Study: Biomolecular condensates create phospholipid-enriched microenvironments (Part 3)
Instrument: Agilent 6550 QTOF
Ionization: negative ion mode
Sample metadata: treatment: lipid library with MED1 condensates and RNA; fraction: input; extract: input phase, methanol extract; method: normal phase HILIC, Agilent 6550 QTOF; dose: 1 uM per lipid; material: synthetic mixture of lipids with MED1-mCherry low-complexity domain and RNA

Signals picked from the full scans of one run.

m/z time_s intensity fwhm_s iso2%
333.038 118 2.5e4 6 -
222.951 118 2.4e4 9 -
340.046 119 3.6e4 34 -
235.005 119 2.7e4 16 -
329.154 120 3.9e4 28 -
184.020 120 2.5e4 5 -
68.996 120 2.4e4 15 -
325.042 120 2.3e4 25 -
249.979 121 2.8e4 37 -
144.992 121 2.3e4 13 -
328.169 122 3.2e4 43 -
693.397 122 3.1e4 35 -
228.161 122 2.6e4 25 -
116.929 122 2.2e4 10 -
329.923 123 3.4e4 21 -
346.159 123 2.9e4 38 -
337.898 123 2.2e4 4 -
276.932 124 3.7e4 20 -
252.942 124 2.9e4 19 -
280.151 124 2.3e4 10 -
257.925 125 2.2e4 6 -
369.052 126 2.1e4 6 -
281.035 127 2.2e4 10 -
692.401 128 3.1e4 38 -
809.561 131 2.5e4 27 -
390.187 131 2.3e4 27 -
314.067 131 2.0e4 17 -
321.967 135 1.8e4 16 -
168.935 136 2.4e4 15 -
195.977 136 2.1e4 16 -
440.873 136 1.8e4 4 -
96.923 137 2.1e4 24 -
310.938 137 1.8e4 6 -
138.924 138 3.1e4 16 -
218.942 138 2.7e4 33 -
369.007 138 2.3e4 18 -
220.939 138 1.7e4 15 -
170.992 139 2.9e4 21 -
242.132 139 1.8e4 6 -
142.974 140 3.5e4 29 -
140.977 141 3.6e4 31 -
87.973 141 2.5e4 24 -
389.193 141 1.8e4 11 -
70.946 141 1.7e4 13 -
82.962 142 3.6e4 23 -
276.015 143 2.2e4 4 -
144.992 145 1.8e4 8 -
196.030 146 3.1e4 8 -
212.033 146 2.4e4 10 -
207.061 147 2.6e4 9 -
255.086 148 3.2e4 8 -
214.040 148 3.2e4 13 -
153.006 148 2.0e4 5 -
307.024 149 3.3e4 4 -
234.065 149 2.0e4 7 -
340.003 150 3.4e4 94 -
495.151 150 2.2e4 8 -
235.007 150 1.9e4 7 -
485.151 152 2.4e4 10 -
555.220 153 2.7e4 11 -
204.995 153 2.3e4 7 -
505.133 155 2.8e4 13 -
184.037 155 2.4e4 9 -
228.029 156 3.6e4 10 -
121.033 157 3.6e4 11 -
302.995 158 3.5e4 15 -
665.354 159 3.4e4 31 -
170.992 160 2.4e4 6 -
151.061 161 3.5e4 6 -
325.175 161 2.8e4 22 -
636.086 161 2.5e4 5 -
289.272 162 3.6e4 8 -
346.002 162 2.7e4 4 -
235.001 163 3.4e4 32 -
621.128 163 3.1e4 12 -
135.030 164 3.5e4 15 -
190.966 164 2.6e4 5 -
919.227 164 2.5e4 6 -
607.145 165 2.4e4 8 -
252.015 168 3.7e4 38 -
267.014 169 2.6e4 21 -
352.045 169 2.3e4 6 -
389.014 170 3.4e4 56 -
253.001 170 2.9e4 11 -
316.042 171 3.3e4 59 -
249.978 171 3.3e4 133 -
72.993 171 3.2e4 73 -
393.011 174 3.9e4 170 -
80.965 176 3.3e4 10 -
335.047 176 2.8e4 7 -
414.080 176 3.9e4 14 -
118.993 176 3.2e4 153 -
100.004 177 2.7e4 27 -
483.039 178 2.5e4 6 -
130.993 183 2.9e4 27 -
119.035 189 3.4e4 11 -
621.129 193 2.7e4 18 -
227.202 194 2.7e4 44 -
168.987 197 3.6e4 39 -
130.993 198 2.7e4 19 -
